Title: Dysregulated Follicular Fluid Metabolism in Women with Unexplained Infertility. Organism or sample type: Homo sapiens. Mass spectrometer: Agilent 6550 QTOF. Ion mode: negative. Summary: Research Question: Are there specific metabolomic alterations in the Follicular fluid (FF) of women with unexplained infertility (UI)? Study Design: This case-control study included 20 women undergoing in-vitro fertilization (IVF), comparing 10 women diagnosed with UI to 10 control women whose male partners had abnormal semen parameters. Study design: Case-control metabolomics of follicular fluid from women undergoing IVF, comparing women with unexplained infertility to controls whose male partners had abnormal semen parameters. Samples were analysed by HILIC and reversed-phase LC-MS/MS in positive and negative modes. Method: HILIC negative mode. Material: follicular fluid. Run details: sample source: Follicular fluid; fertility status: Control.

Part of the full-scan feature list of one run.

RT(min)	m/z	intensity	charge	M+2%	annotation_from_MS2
1.16	161.045	4.3e3	-	-
1.16	232.057	4.1e3	-	-
1.16	281.036	4.1e3	-	-
1.16	186.036	4.0e3	-	-
1.16	114.054	3.7e3	-	-
1.16	248.052	3.7e3	-	-
1.16	521.076	2.6e3	-	-
1.16	202.046	2.4e3	-	-
1.16	172.021	2.2e3	-	-
1.16	182.042	1.5e3	-	-
1.16	235.075	1.3e3	-	-
1.23	124.006	5.0e4	-	-
1.23	295.049	3.8e4	1	35
1.23	215.031	2.5e4	-	-
1.23	375.099	2.0e4	-	-
1.23	187.071	1.3e4	-	-
1.23	217.028	7.7e3	-	-
1.23	545.211	5.8e3	-	-
1.23	431.022	5.7e3	-	-
1.23	225.061	5.4e3	-	-
1.23	363.035	4.9e3	-	-
1.23	203.019	4.9e3	-	-
1.23	499.010	4.2e3	-	-
1.23	191.993	3.7e3	-	-
1.23	281.097	3.5e3	-	-
1.23	566.998	2.5e3	-	-
1.23	433.020	2.5e3	-	-
1.23	151.025	2.3e3	-	-
1.23	199.033	2.0e3	-	-
1.23	328.982	1.6e3	-	-
1.23	447.017	1.4e3	-	-
1.23	568.991	1.2e3	-	-
1.30	203.081	1.5e4	-	-
1.30	271.068	6.8e3	-	-
1.30	116.049	3.7e3	-	-
1.30	339.052	2.0e3	-	-
1.30	420.995	2.0e3	-	-
1.30	365.133	1.9e3	-	-
1.30	280.102	1.8e3	-	-
1.30	488.983	1.4e3	-	-
1.30	490.978	1.3e3	-	-
1.30	115.039	1.1e3	-	-
1.35	134.864	3.1e4	-	-
1.35	132.867	2.8e4	-	-
1.35	136.862	1.2e4	-	-
1.35	174.954	9.7e3	-	-
1.35	102.956	8.7e3	-	-
1.35	260.996	3.6e3	-	-
1.35	261.040	3.3e3	-	-
1.35	104.953	3.2e3	-	-
1.35	175.041	2.6e3	-	-
1.35	254.925	2.3e3	-	-
1.35	164.956	2.3e3	-	-
1.35	181.965	2.1e3	-	-
1.35	244.896	1.9e3	-	-
1.35	308.915	1.4e3	-	-
1.35	170.942	1.3e3	-	-
1.39	353.007	2.1e3	-	-
1.39	296.888	2.1e3	-	-
1.39	293.096	1.8e3	-	-
1.39	166.923	1.4e3	-	-
1.39	364.873	1.2e3	-	-
1.39	183.962	1.2e3	-	-
1.42	449.082	1.6e3	-	-
1.42	361.086	1.3e3	-	-
1.49	246.960	1.2e4	1	-
1.49	256.988	9.9e3	-	-
1.49	312.880	6.1e3	-	-
1.49	324.975	5.9e3	-	-
1.49	314.878	4.5e3	-	-
1.49	189.002	4.3e3	-	-
1.49	314.948	4.2e3	-	-
1.49	304.917	3.0e3	-	-
1.49	318.957	2.3e3	-	-
1.49	310.880	2.2e3	-	-
1.49	302.989	2.1e3	-	-
1.49	218.806	1.8e3	-	-
1.49	386.946	1.7e3	-	-
1.49	316.878	1.6e3	-	-
1.49	313.879	1.5e3	-	-
1.49	368.885	1.3e3	-	-
1.55	400.993	1.7e4	-	-
1.55	427.099	1.3e4	1	9
1.55	235.006	7.9e3	-	-
1.55	405.117	7.4e3	1	-
1.55	226.975	6.5e3	-	-
1.55	314.016	3.8e3	-	-
1.55	296.978	3.3e3	-	-
1.55	303.918	2.3e3	-	-
1.55	178.974	1.5e3	-	-
1.55	311.881	1.3e3	-	-
1.55	220.808	1.2e3	-	-
1.60	167.020	1.5e6	1	1
1.60	357.030	2.7e5	1	-	C10H6N8NaO6-
1.60	335.048	1.7e5	1	2	C10H7N8O6-
1.60	170.832	4.0e4	-	-
1.60	172.829	3.1e4	-	-
1.60	168.835	2.6e4	-	-
1.60	224.978	1.9e4	-	-
1.60	174.827	1.5e4	-	-
